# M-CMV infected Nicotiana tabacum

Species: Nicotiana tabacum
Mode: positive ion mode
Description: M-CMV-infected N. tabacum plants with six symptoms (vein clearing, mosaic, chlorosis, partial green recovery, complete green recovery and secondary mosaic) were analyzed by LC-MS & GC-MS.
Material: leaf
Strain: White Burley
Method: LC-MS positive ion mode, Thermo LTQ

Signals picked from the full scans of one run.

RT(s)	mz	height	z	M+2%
307	883.2	1.6e4	-	-
307	537.3	1.5e4	-	-
307	436.4	7.2e4	-	-
307	441.4	6.1e4	-	-
307	658.5	3.6e4	-	-
307	744.3	3.3e4	-	-
307	316.3	3.0e4	-	-
307	650.1	3.0e4	-	-
307	713.6	2.2e4	-	-
307	774.9	1.9e4	-	-
307	729.6	1.8e4	-	-
307	682.9	1.5e4	-	-
307	607.5	1.4e4	-	-
307	824.8	1.4e4	-	-
308	745.4	6.2e4	-	-
308	751.9	5.2e4	1	-
308	253.2	3.4e4	-	-
308	848.0	3.4e4	-	-
308	446.4	3.3e4	-	-
308	474.2	3.2e4	-	-
308	415.3	3.2e4	-	-
308	440.6	3.1e4	-	-
308	854.2	2.7e4	-	-
308	753.9	2.6e4	-	-
308	867.8	2.5e4	-	-
308	453.4	2.3e4	-	-
308	504.6	2.1e4	-	-
308	488.3	1.9e4	-	-
308	761.2	1.8e4	-	-
308	447.2	1.8e4	-	-
308	597.4	1.6e4	-	-
308	750.0	1.6e4	-	-
308	706.7	1.5e4	-	-
308	793.2	1.5e4	-	-
308	579.2	1.5e4	-	-
308	726.4	1.4e4	-	-
308	758.3	6.1e4	-	-
308	757.1	4.7e4	-	-
308	746.8	2.6e4	-	-
308	800.7	2.4e4	-	-
308	231.1	2.1e4	-	-
308	414.4	1.9e4	-	-
308	503.4	1.8e4	-	-
309	335.4	6.8e4	-	-
309	239.2	6.1e4	1	-
309	330.3	6.0e4	-	-
309	668.3	4.6e4	-	-
309	217.1	3.7e4	-	-
309	665.1	3.4e4	-	-
309	269.3	2.9e4	-	-
309	336.5	2.6e4	-	-
309	794.2	2.2e4	-	-
309	905.1	2.2e4	-	-
309	724.7	2.1e4	-	-
309	257.2	5.5e4	-	-
309	966.9	3.5e4	1	-
309	372.4	3.4e4	-	-
309	691.5	3.0e4	-	-
309	443.2	2.5e4	-	-
309	790.1	2.3e4	-	-
309	857.8	1.7e4	-	-
309	132.1	1.4e4	-	-
309	617.5	7.4e4	1	24
309	442.7	4.4e4	-	-
309	368.3	4.3e4	-	-
309	373.4	3.5e4	-	-
309	611.5	2.3e4	-	-
309	416.3	1.7e4	-	-
309	707.5	1.4e4	-	-
309	680.5	1.4e4	-	-
310	715.5	3.7e4	-	-
310	256.4	3.1e4	-	-
310	701.4	3.0e4	-	-
310	780.8	2.8e4	1	-
310	696.2	2.2e4	-	-
310	967.3	1.7e4	-	-
310	725.0	1.4e4	-	-
310	275.2	7.4e4	-	-
310	954.7	3.7e4	-	-
310	274.5	2.1e4	-	-
310	955.3	2.1e4	-	-
310	513.3	1.4e4	-	-
311	879.6	3.7e4	-	-
311	194.3	1.7e4	-	-
311	105.2	4.2e4	-	-
311	904.3	3.9e4	-	-
311	342.2	3.0e4	-	-
311	237.2	2.5e4	-	-
311	905.6	2.3e4	-	-
311	721.6	2.1e4	-	-
311	553.6	1.8e4	-	-
311	405.3	1.8e4	-	-
311	621.5	1.8e4	-	-
312	469.4	6.3e4	-	-
312	409.3	2.8e4	-	-
312	238.1	2.6e4	-	-
312	699.5	2.3e4	-	-
312	387.4	2.3e4	-	-
312	882.3	2.1e4	-	-
312	514.6	1.8e4	-	-
312	929.8	1.8e4	-	-
312	589.5	1.4e4	-	-
312	529.5	2.4e4	-	-
312	122.9	2.3e4	-	-
312	483.7	2.0e4	-	-
313	310.2	7.5e4	-	-
313	265.2	7.2e4	-	-
313	907.6	4.1e4	1	-
313	284.1	3.5e4	-	-
313	289.3	3.4e4	-	-
313	266.2	2.9e4	-	-
313	260.2	2.3e4	-	-
313	635.6	2.1e4	-	-
313	283.3	1.9e4	-	-
313	903.4	1.9e4	-	-
313	259.4	1.8e4	-	-
313	191.1	1.8e4	-	-
313	233.2	1.7e4	-	-
313	665.9	1.6e4	-	-
313	685.5	1.5e4	-	-
313	736.8	1.4e4	-	-
313	516.6	1.3e4	-	-
313	370.2	6.7e4	-	-
313	407.4	3.2e4	-	-
313	349.3	2.6e4	-	-
313	789.6	2.0e4	-	-
313	313.2	1.7e4	-	-
313	954.0	1.4e4	-	-
313	477.5	1.4e4	-	-
313	317.3	7.9e4	-	-
313	352.3	7.0e4	-	-
313	652.6	1.8e4	-	-
313	675.5	1.7e4	-	-
314	457.2	7.2e4	-	-
314	724.1	2.9e4	-	-
314	374.2	2.6e4	-	-
314	765.9	2.4e4	-	-
314	730.6	2.0e4	-	-
314	794.9	1.7e4	-	-
314	905.2	2.9e4	-	-
314	863.0	2.1e4	-	-
315	375.5	7.0e4	-	-
315	379.0	5.7e4	-	-
315	397.2	5.2e4	-	-
315	906.1	4.8e4	1	-
315	991.8	4.4e4	-	-
315	363.5	3.5e4	-	-
315	903.8	3.5e4	-	-
315	229.2	3.2e4	-	-
315	879.1	2.6e4	-	-
315	393.4	2.2e4	1	-
315	356.2	2.1e4	-	-
315	372.2	2.0e4	-	-
315	793.0	1.8e4	-	-
315	431.2	1.7e4	-	-
315	488.8	1.7e4	-	-
315	420.5	1.7e4	-	-
315	364.4	1.6e4	-	-
315	388.3	1.6e4	-	-
315	644.2	1.6e4	-	-
315	408.4	1.5e4	-	-
315	769.0	1.5e4	-	-
315	214.4	1.4e4	-	-
315	677.5	1.4e4	-	-
315	664.3	1.4e4	-	-
315	879.9	5.6e4	-	-
315	335.4	4.2e4	-	-
315	623.6	2.5e4	-	-
315	485.3	2.4e4	-	-
315	395.3	2.3e4	1	-
315	856.0	1.8e4	-	-
315	437.4	1.5e4	-	-
315	643.6	1.5e4	-	-
315	263.2	1.5e4	-	-
315	960.0	1.5e4	-	-
315	310.2	7.0e4	-	-
315	294.3	5.9e4	-	-
315	315.3	5.7e4	-	-
315	856.6	3.6e4	1	-
315	502.0	2.0e4	-	-
315	371.5	1.9e4	-	-
315	875.7	1.8e4	1	-
315	813.2	1.5e4	-	-
315	535.4	1.5e4	-	-
315	636.7	1.4e4	-	-
316	729.4	5.2e4	-	-
316	236.2	3.1e4	-	-
316	278.4	2.4e4	-	-
316	666.3	7.4e4	1	-
316	696.3	7.4e4	1	29
316	483.4	4.4e4	1	-
316	856.8	2.9e4	1	-
316	661.9	2.7e4	-	-
316	530.3	2.5e4	-	-
316	881.9	1.8e4	1	-
317	338.5	7.1e4	-	-
317	673.6	4.0e4	1	25
317	905.7	3.5e4	-	-
317	738.7	2.1e4	-	-
317	262.2	2.0e4	-	-
